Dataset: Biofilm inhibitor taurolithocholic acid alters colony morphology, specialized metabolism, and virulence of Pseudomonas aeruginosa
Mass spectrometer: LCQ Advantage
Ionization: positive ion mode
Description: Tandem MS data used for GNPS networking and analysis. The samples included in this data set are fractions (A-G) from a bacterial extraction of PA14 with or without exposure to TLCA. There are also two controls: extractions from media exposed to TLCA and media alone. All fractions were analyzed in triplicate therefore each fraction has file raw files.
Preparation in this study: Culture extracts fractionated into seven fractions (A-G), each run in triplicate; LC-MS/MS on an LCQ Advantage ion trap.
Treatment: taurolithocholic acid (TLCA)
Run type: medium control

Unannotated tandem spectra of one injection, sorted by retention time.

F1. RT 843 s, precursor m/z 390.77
148.91/100%
278.66/64%
166.66/49%
260.44/18%
112.44/5%
277.93/4%

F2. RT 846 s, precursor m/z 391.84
278.65/100%
148.89/99%
166.66/47%
260.36/26%
112.57/4%
149.94/4%
259.34/2%

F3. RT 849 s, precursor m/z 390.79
148.88/100%
278.69/75%
166.64/53%
260.47/15%
259.71/4%
277.91/3%
112.58/2%

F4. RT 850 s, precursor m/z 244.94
244.90/100%
216.78/40%
119.86/33%
69.76/11%
199.69/5%
188.57/3%
172.70/1%
212.76/1%

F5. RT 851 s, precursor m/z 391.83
148.88/100%
278.67/84%
166.70/48%
260.35/28%
277.97/5%
180.62/5%
112.61/4%
149.68/4%
259.32/2%

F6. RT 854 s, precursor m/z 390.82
148.89/100%
278.69/74%
166.70/53%
260.32/20%
180.64/3%
166.04/3%
112.32/3%

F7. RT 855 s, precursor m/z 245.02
244.91/100%
216.80/38%
119.84/28%
69.77/11%
199.70/2%
120.89/2%
119.09/1%
188.49/1%

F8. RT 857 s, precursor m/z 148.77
116.54/100%
134.49/78%
115.79/16%
148.87/13%
133.77/12%
120.75/11%
131.20/8%
101.61/7%
119.01/5%
129.79/3%
102.57/3%
104.49/3%

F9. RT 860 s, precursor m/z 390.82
148.88/100%
278.63/62%
166.69/44%
260.42/25%
112.44/3%
277.76/3%
180.64/2%
162.88/2%

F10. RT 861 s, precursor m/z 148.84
116.55/100%
134.48/63%
148.81/29%
129.77/16%
120.73/14%
72.15/13%
104.62/10%
87.72/9%
138.75/9%
115.44/7%
69.52/4%
102.60/4%
137.71/4%
106.93/3%
129.09/3%
130.80/3%
89.70/3%

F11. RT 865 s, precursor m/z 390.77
148.87/100%
278.66/62%
166.71/41%
260.45/20%
166.03/6%
112.48/5%
277.77/3%
259.70/2%

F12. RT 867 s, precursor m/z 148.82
116.54/100%
148.70/38%
134.38/31%
129.55/8%
104.82/8%
120.79/7%
130.40/5%
72.81/3%
105.80/3%
